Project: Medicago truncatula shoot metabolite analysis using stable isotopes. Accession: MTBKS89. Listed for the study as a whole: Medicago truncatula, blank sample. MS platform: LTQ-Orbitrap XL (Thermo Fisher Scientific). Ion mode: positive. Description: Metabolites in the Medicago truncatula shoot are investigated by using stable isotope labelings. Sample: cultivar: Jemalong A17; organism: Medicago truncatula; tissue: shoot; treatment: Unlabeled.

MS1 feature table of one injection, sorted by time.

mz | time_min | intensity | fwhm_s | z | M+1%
230.139 | 15.63 | 3.7e5 | 9 | 1 | 11
233.150 | 15.63 | 3.3e5 | 7 | - | -
222.074 | 15.66 | 2.6e5 | 10 | - | -
245.150 | 15.66 | 1.6e5 | 10 | - | -
386.166 | 15.66 | 1.5e5 | 11 | 1 | 16
286.075 | 15.66 | 1.1e5 | 9 | - | -
160.550 | 15.66 | 1.1e5 | 10 | - | -
507.184 | 15.70 | 5.3e5 | 12 | 1 | 23
240.181 | 15.70 | 4.2e5 | 12 | 1 | 13
219.134 | 15.70 | 4.1e5 | 10 | 1 | 10
195.123 | 15.70 | 2.3e5 | 12 | - | -
209.092 | 15.70 | 1.6e5 | 10 | - | -
399.177 | 15.70 | 1.4e5 | 8 | 1 | 18
328.161 | 15.70 | 1.0e5 | 10 | - | -
133.061 | 15.73 | 4.6e5 | 21 | - | -
237.087 | 15.73 | 3.5e5 | 8 | 1 | 10
298.150 | 15.73 | 1.5e5 | 17 | - | -
344.138 | 15.76 | 4.6e5 | 9 | 1 | 14
349.093 | 15.76 | 2.4e5 | 9 | 1 | 14
392.192 | 15.76 | 1.2e5 | 8 | - | -
384.116 | 15.79 | 4.0e5 | 9 | 1 | 16
246.145 | 15.79 | 2.0e5 | 9 | - | -
316.085 | 15.79 | 1.4e5 | 9 | - | -
167.013 | 15.83 | 4.1e5 | 96 | - | -
126.055 | 15.83 | 1.7e5 | 11 | - | -
363.142 | 15.86 | 2.7e5 | 9 | 1 | 19
408.130 | 15.86 | 2.1e5 | 7 | 1 | 21
385.161 | 15.86 | 1.2e5 | 9 | - | -
377.132 | 15.89 | 4.7e5 | 9 | 1 | 17
337.140 | 15.89 | 1.6e5 | 9 | 1 | 17
342.176 | 15.89 | 1.6e5 | 9 | - | -
227.103 | 15.91 | 3.6e5 | 11 | 1 | 11
312.166 | 15.91 | 2.3e5 | 9 | - | -
272.161 | 15.91 | 1.1e5 | 12 | - | -
156.066 | 15.94 | 5.4e5 | 7 | 1 | 7
392.102 | 15.94 | 5.2e5 | 7 | 1 | 17
260.161 | 15.94 | 2.0e5 | 9 | - | -
223.108 | 15.94 | 1.2e5 | 9 | - | -
340.101 | 15.97 | 6.4e5 | 8 | 1 | 14
461.211 | 15.97 | 4.9e5 | 7 | 1 | 18
265.176 | 15.97 | 3.7e5 | 8 | 1 | 10
199.050 | 15.97 | 2.3e5 | 8 | 2 | 14
319.137 | 15.97 | 2.0e5 | 9 | 1 | 11
342.213 | 15.97 | 1.8e5 | 10 | 1 | 19
559.212 | 15.97 | 1.3e5 | 7 | 1 | 18
314.181 | 15.97 | 1.3e5 | 8 | - | -
402.071 | 15.97 | 1.2e5 | 10 | 1 | 17
288.092 | 15.97 | 1.2e5 | 7 | - | -
318.119 | 15.97 | 1.0e5 | 10 | - | -
307.093 | 16.00 | 6.6e5 | 15 | 1 | 14
456.144 | 16.00 | 3.0e5 | 7 | 1 | 14
301.056 | 16.00 | 1.9e5 | 12 | 1 | 12
336.093 | 16.00 | 1.9e5 | 12 | 1 | 30
159.055 | 16.00 | 1.6e5 | 8 | - | -
304.071 | 16.00 | 9.8e4 | 8 | - | -
195.088 | 16.03 | 5.7e5 | 54 | - | -
432.187 | 16.03 | 1.7e5 | 8 | - | -
339.129 | 16.05 | 1.4e5 | 8 | 1 | 13
125.108 | 16.05 | 1.4e5 | 40 | - | -
285.109 | 16.05 | 1.3e5 | 7 | - | -
361.111 | 16.05 | 1.1e5 | 10 | 1 | 19
243.074 | 16.05 | 9.7e4 | 21 | 1 | 10
321.119 | 16.08 | 1.0e5 | 10 | - | -
471.112 | 16.11 | 1.8e5 | 9 | 1 | 17
133.061 | 16.14 | 4.4e5 | 24 | - | -
298.150 | 16.14 | 2.7e5 | 7 | 1 | 13
138.055 | 16.14 | 1.0e5 | 30 | - | -
233.150 | 16.17 | 3.9e5 | 9 | 1 | 12
189.124 | 16.17 | 2.8e5 | 9 | - | -
102.034 | 16.17 | 2.4e5 | 38 | - | -
1013.948 | 16.17 | 1.1e5 | 9 | 2 | 100
316.085 | 16.20 | 1.9e5 | 9 | - | -
746.236 | 16.23 | 3.8e5 | 11 | 1 | 29
326.145 | 16.23 | 3.1e5 | 9 | 1 | 12
242.064 | 16.23 | 1.8e5 | 11 | 1 | 6
668.224 | 16.23 | 1.2e5 | 9 | 1 | 28
266.142 | 16.23 | 1.2e5 | 17 | - | -
202.071 | 16.23 | 9.9e4 | 9 | - | -
453.172 | 16.27 | 1.2e5 | 11 | 1 | 21
318.155 | 16.30 | 5.0e5 | 8 | 1 | 15
321.086 | 16.30 | 4.2e5 | 11 | 1 | 11
179.071 | 16.30 | 4.0e5 | 11 | 2 | 14
254.160 | 16.30 | 3.8e5 | 8 | 1 | 9
374.170 | 16.30 | 3.7e5 | 8 | 2 | 35
163.060 | 16.30 | 3.2e5 | 10 | - | -
158.557 | 16.30 | 2.9e5 | 11 | 2 | 12
167.563 | 16.30 | 2.8e5 | 11 | 2 | 15
557.213 | 16.30 | 2.7e5 | 8 | 1 | 27
237.134 | 16.30 | 2.1e5 | 10 | - | -
495.242 | 16.30 | 2.0e5 | 8 | - | -
282.192 | 16.30 | 1.9e5 | 8 | - | -
219.123 | 16.30 | 1.9e5 | 8 | 1 | 8
289.126 | 16.30 | 1.8e5 | 8 | 1 | 13
267.144 | 16.30 | 1.4e5 | 8 | - | -
139.531 | 16.30 | 1.4e5 | 11 | - | -
145.050 | 16.30 | 1.4e5 | 13 | - | -
526.172 | 16.30 | 1.3e5 | 8 | - | -
312.202 | 16.30 | 1.2e5 | 8 | - | -
130.526 | 16.30 | 1.1e5 | 11 | - | -
574.203 | 16.30 | 1.0e5 | 8 | - | -
